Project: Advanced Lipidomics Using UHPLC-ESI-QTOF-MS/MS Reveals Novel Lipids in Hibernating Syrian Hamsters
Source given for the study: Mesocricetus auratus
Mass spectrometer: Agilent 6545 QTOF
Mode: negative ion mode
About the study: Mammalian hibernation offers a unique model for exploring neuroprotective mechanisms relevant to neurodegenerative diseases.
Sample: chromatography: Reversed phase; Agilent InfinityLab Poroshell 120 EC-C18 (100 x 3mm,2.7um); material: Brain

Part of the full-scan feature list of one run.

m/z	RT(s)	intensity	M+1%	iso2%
368.281	130	1.4e3	-	-
151.026	130	5.9e2	-	-
340.285	131	3.2e3	29	-
646.297	131	1.9e3	33	-
293.211	131	1.8e3	-	-
506.288	131	3.6e3	31	-
597.304	131	7.9e2	-	-
411.275	131	6.1e2	-	-
668.278	131	1.5e3	30	-
746.422	131	5.5e2	-	-
379.248	131	4.9e2	-	-
664.419	133	2.8e3	43	-
622.336	133	1.5e3	43	-
337.237	133	7.7e2	-	-
626.323	133	6.1e2	-	-
402.232	133	5.1e2	-	-
522.284	134	1.8e3	27	-
1035.992	134	6.5e2	-	-
678.434	134	6.3e2	-	-
619.326	134	5.3e2	-	-
399.283	134	2.4e3	24	-
536.299	134	1.6e3	36	-
447.310	134	1.3e3	-	-
636.351	134	1.6e3	34	-
550.315	135	1.2e3	42	-
558.281	135	4.9e2	-	-
423.251	135	3.5e3	29	10
800.384	135	6.7e2	-	-
340.252	135	4.9e2	-	-
339.253	135	1.1e3	-	-
131.034	135	6.9e2	-	-
608.355	135	5.3e2	-	-
265.216	135	4.9e2	-	-
446.963	136	5.3e2	-	-
352.249	137	8.9e2	-	-
341.270	137	5.6e2	-	-
401.239	137	4.9e2	-	-
338.268	137	1.1e3	-	-
340.285	138	1.1e3	30	-
539.299	138	7.9e2	-	-
463.306	138	7.0e2	-	-
1006.009	138	6.6e2	-	-
369.264	138	8.1e2	-	-
135.030	138	7.7e2	-	-
461.290	138	5.3e2	-	-
517.338	139	5.9e2	-	-
551.299	139	1.9e3	27	-
509.288	139	1.5e3	29	-
353.306	139	1.0e3	-	-
412.306	139	1.0e3	-	-
553.314	139	9.6e2	30	-
410.291	139	5.3e2	-	-
666.362	139	1.3e3	36	-
431.305	139	8.8e2	-	-
354.265	140	9.4e2	-	-
608.320	140	7.7e2	-	-
538.315	140	5.7e2	-	-
381.265	140	5.2e2	-	-
343.248	141	2.9e3	28	-
506.288	141	1.3e3	-	-
660.351	141	7.8e2	-	-
678.436	141	7.6e2	-	-
716.495	141	5.8e2	-	-
325.275	141	2.4e3	26	-
353.270	141	5.6e2	-	-
534.319	141	1.4e3	-	-
311.259	142	8.9e2	-	-
622.336	142	6.1e2	-	-
412.343	142	5.0e2	-	-
366.301	143	3.5e3	-	-
335.220	143	1.1e3	-	-
562.314	143	7.1e2	-	-
415.273	143	6.9e2	-	-
587.257	143	5.8e2	-	-
120.039	143	4.9e2	-	-
151.025	143	8.0e2	-	-
507.288	143	4.9e2	-	-
520.304	143	2.6e3	-	-
521.301	143	8.7e2	-	-
674.367	143	7.5e2	37	-
429.288	143	5.9e2	-	-
650.366	143	5.9e2	-	-
285.181	144	1.5e3	-	-
367.303	144	8.3e2	-	-
349.274	144	5.9e2	-	-
389.291	144	5.4e2	-	-
437.267	145	1.4e3	31	-
352.288	145	6.4e2	-	-
390.321	145	5.5e2	-	-
409.304	145	5.2e2	-	-
351.290	145	1.4e3	-	-
576.330	145	1.4e3	38	-
636.349	145	1.0e3	-	-
366.265	145	1.0e3	-	-
517.338	145	1.0e3	-	-
299.258	145	9.8e2	-	-
718.354	145	5.4e2	-	-
497.311	145	7.0e2	-	-
535.303	145	5.1e2	-	-
634.336	146	1.6e3	-	-
